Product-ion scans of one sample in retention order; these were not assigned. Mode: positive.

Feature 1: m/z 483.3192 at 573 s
peak_mz   Height
-------------------
133.103   877
151.112   2023
159.082   1504
161.098   1147
173.097   1077
177.092   808
199.115   728
201.094   738
209.135   1150
211.113   1487
213.130   876
237.130   770
239.145   876
251.182   1264
253.160   888
255.140   896
269.191   1945
279.175   1890
297.186   10000
298.190   1746
315.197   7719
316.199   1696

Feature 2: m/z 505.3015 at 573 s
peak_mz   Height
-------------------
191.103   390
319.169   252
337.179   10000
337.237   357
338.181   2140
339.188   218
355.190   319

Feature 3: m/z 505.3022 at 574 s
peak_mz   Height
-------------------
191.106   619
319.166   224
337.179   10000
338.181   2506
339.185   287
355.186   362

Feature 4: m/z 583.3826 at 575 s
peak_mz   Height
-------------------
81.070    779
102.092   3762
262.141   1903
263.149   845
278.140   3408
279.154   1675
279.166   2197
280.155   10000
281.141   2932
295.177   1786
298.164   1146
313.181   1168
336.220   6255
337.195   735
352.215   1102
354.226   4233
396.231   1749
409.272   830
508.351   875
521.392   1764
521.436   1697
522.402   2050

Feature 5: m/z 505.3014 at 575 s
peak_mz   Height
-------------------
337.179   10000
338.182   1844
355.191   363

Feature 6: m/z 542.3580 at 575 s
peak_mz   Height
-------------------
151.113   1024
195.119   475
197.098   848
209.134   750
223.113   521
237.129   2128
237.164   369
238.133   409
239.146   203
241.122   204
251.181   964
252.187   234
269.192   927
279.176   10000
280.180   2588
281.184   359
297.187   2260
298.190   423
339.199   298
525.323   371

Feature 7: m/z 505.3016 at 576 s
peak_mz   Height
-------------------
88.077    245
107.088   266
191.105   407
337.179   10000
338.185   2260
339.194   351
355.195   326
356.198   220
489.429   213

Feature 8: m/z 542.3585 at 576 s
peak_mz   Height
-------------------
151.113   959
195.119   361
197.099   736
209.135   562
223.113   414
223.150   292
237.129   2074
237.162   293
238.134   422
251.182   806
269.190   992
279.177   10000
280.179   2308
281.181   230
297.187   1863
298.191   441
447.284   201
525.323   520

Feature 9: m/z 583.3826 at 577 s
peak_mz   Height
-------------------
102.092   1589
149.103   875
234.155   1857
244.122   922
253.141   721
278.137   2218
279.179   842
280.156   10000
298.167   1349
313.175   928
318.203   935
318.217   674
336.216   2478
340.175   928
352.218   889
353.212   1302
354.228   2678
395.228   768
396.237   2451
409.265   2399
423.287   995
521.395   1129

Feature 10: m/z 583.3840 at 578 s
peak_mz   Height
-------------------
81.036    481
216.137   778
234.152   744
235.140   719
262.143   1714
278.139   1070
279.172   1414
280.156   10000
281.161   514
298.168   1655
301.145   560
322.170   891
325.214   903
334.202   514
336.221   2291
354.226   2186
396.238   2651
409.269   853
423.292   619
424.293   665
521.398   1116
522.392   1083

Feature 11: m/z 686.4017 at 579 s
peak_mz   Height
-------------------
123.082   1500
173.098   1064
221.137   698
223.150   872
235.152   826
247.150   663
251.145   1348
263.144   2947
265.161   3972
281.157   810
283.172   1278
293.155   10000
294.160   1993
311.165   2197
381.207   4526
382.212   1159
433.238   772
441.228   1586
469.257   795
521.289   1133
529.278   1946
530.279   699

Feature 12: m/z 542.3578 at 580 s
peak_mz   Height
-------------------
151.112   944
195.117   526
197.097   648
209.136   405
223.115   339
237.129   2002
237.165   350
238.135   401
251.180   1064
269.192   582
279.176   10000
280.179   2026
281.184   206
297.186   1968
298.192   304
339.195   234
525.321   570
526.323   209

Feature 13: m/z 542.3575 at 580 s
peak_mz   Height
-------------------
151.112   834
195.117   513
197.098   725
209.135   367
223.112   481
237.129   1953
238.133   312
251.181   757
269.194   812
279.177   10000
280.181   2274
281.183   285
297.187   1602
298.192   209
525.319   302

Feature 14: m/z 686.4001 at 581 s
peak_mz   Height
-------------------
123.081   1633
173.098   1294
221.135   703
223.152   798
235.149   1047
247.149   933
251.146   1517
263.145   2820
265.160   3813
275.145   1001
281.157   841
283.173   1310
293.156   10000
294.159   2240
311.165   2245
381.207   4758
382.212   1472
433.242   827
441.229   1266
469.261   807
521.290   1486
529.280   1586

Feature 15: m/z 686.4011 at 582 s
peak_mz   Height
-------------------
123.081   1669
173.099   1000
221.134   670
223.149   897
235.149   973
247.149   790
251.143   1066
263.145   3091
265.160   2717
275.145   656
281.154   702
283.170   1436
293.155   10000
294.159   2356
311.165   2300
381.206   4194
382.211   1005
433.237   876
441.227   1141
469.258   760
521.292   1227
529.281   1504

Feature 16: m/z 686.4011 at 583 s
peak_mz   Height
-------------------
123.081   1945
173.098   847
221.134   735
223.150   990
235.149   733
247.151   768
251.145   1233
263.145   2781
265.160   3350
275.143   867
281.156   797
283.169   1191
293.156   10000
294.159   2372
311.165   2559
381.207   4292
382.211   1174
433.238   740
441.226   1311
469.257   755
521.290   1006
529.282   1454

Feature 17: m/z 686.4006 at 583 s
peak_mz   Height
-------------------
123.081   1714
173.097   1176
223.152   1069
235.148   1041
251.145   1354
263.145   3057
264.146   759
265.161   3235
266.165   706
281.154   836
283.171   1162
293.155   10000
294.158   2251
311.166   2329
351.197   715
381.206   4321
382.207   911
433.237   834
441.226   1711
469.258   771
521.289   1429
529.280   2090

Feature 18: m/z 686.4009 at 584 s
peak_mz   Height
-------------------
123.082   1663
173.098   741
223.151   754
235.151   923
247.152   833
251.143   1182
263.146   2888
265.160   2908
275.145   826
281.154   850
283.170   1078
293.154   10000
294.158   2108
311.164   2078
351.194   687
381.206   4805
382.210   1033
433.238   781
441.228   1608
469.259   865
521.290   1379
529.278   2014

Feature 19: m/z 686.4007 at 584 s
peak_mz   Height
-------------------
123.081   1863
173.099   933
221.136   815
223.149   932
235.148   764
251.145   1093
263.145   2810
265.160   3337
275.145   956
281.156   681
283.170   1248
293.155   10000
294.160   1786
311.166   2155
381.208   4587
382.213   1229
433.243   759
441.230   1310
469.257   875
521.290   1621
529.283   1951
530.284   739

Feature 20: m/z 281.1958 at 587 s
peak_mz   Height
-------------------
109.098   2008
143.086   4707
150.026   2621
155.086   5738
157.103   7739
169.103   2470
181.102   3723
183.119   7800
195.118   2755
197.098   3402
197.133   6113
199.114   1910
207.119   3589
208.128   3589
209.132   8093
210.138   3082
211.117   2586
211.150   6752
223.150   7951
225.165   10000
239.143   5030
263.181   4586

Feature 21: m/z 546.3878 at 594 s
peak_mz   Height
-------------------
163.112   246
207.120   206
225.078   487
267.176   469
285.188   250
295.171   1160
296.175   398
313.182   10000
314.185   2113
315.191   233
529.353   232

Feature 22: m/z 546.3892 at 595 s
peak_mz   Height
-------------------
163.114   237
191.109   210
211.115   223
225.079   303
225.128   216
267.177   544
277.161   247
285.186   239
295.171   1349
296.174   266
313.182   10000
314.186   2603
315.187   261
529.357   352

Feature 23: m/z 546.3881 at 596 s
peak_mz   Height
-------------------
207.118   218
225.081   268
225.129   215
253.125   219
267.176   618
285.185   357
295.170   1354
296.175   336
313.182   10000
314.185   2469
315.187   337
529.352   312

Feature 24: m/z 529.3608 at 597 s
peak_mz   Height
-------------------
135.081   663
173.096   663
181.104   722
197.098   1261
199.112   642
211.114   873
221.132   621
225.129   1282
239.182   598
249.166   639
250.166   749
251.139   1853
265.159   894
267.171   1506
277.162   728
283.173   1140
293.155   752
295.170   3318
296.174   737
313.181   10000
314.188   1515
331.189   619

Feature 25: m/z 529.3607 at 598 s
peak_mz   Height
-------------------
161.097   692
181.100   1116
197.098   1172
207.121   729
209.105   806
211.114   893
221.134   1045
225.129   1628
241.119   769
249.164   1584
251.145   2478
253.161   967
267.175   1256
269.154   769
277.157   884
295.171   4255
296.178   862
313.180   10000
314.183   3882
315.192   654
337.182   750
529.354   5347

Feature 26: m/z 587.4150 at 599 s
peak_mz   Height
-------------------
102.095   2412
133.100   2939
151.113   2639
179.107   2739
223.145   5000
251.138   4246
263.132   6133
263.147   5225
265.164   3015
281.138   3818
281.152   6055
281.158   3694
283.171   2286
293.154   3342
295.167   10000
297.180   3291
313.184   6133
314.186   2386
323.173   2588
337.207   5049
381.206   4297
585.391   4773

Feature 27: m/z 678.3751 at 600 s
peak_mz   Height
-------------------
105.034   388
151.114   1284
161.095   444
223.115   458
233.131   815
237.167   555
247.149   888
265.160   1592
266.164   407
267.139   381
275.147   651
283.169   1362
293.154   3835
294.159   1011
311.165   10000
312.170   2126
313.171   388
353.173   536
371.186   424
433.202   621
475.218   547
601.315   745

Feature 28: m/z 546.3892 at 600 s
peak_mz   Height
-------------------
163.114   287
207.119   204
225.129   262
267.174   561
285.185   342
295.170   1063
296.175   262
313.182   10000
314.185   2247
315.189   255
331.193   204
529.350   276

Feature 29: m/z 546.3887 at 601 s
peak_mz   Height
-------------------
171.083   242
207.119   228
211.113   267
253.124   241
267.176   562
285.188   330
295.171   1836
296.175   244
313.181   10000
314.185   2261
315.187   227
529.348   226

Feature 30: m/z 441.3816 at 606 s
peak_mz   Height
-------------------
95.085    3520
109.100   3012
135.116   2119
149.135   3905
161.135   3493
163.150   2566
175.151   1806
177.166   1944
187.151   3763
189.166   2286
191.181   10000
203.180   2400
205.163   1782
215.181   2109
217.196   2419
229.197   1711
247.210   2138
351.309   2724
369.315   4411
381.307   1735
423.364   7415
425.377   8154

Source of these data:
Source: Euphorbia myrsinites
MS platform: Maxis II q-TOF
Preparation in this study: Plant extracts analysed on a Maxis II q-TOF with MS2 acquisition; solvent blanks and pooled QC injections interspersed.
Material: stem
Data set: Various plant parts
Keywords: Euphorbia, LC-MS
Accession: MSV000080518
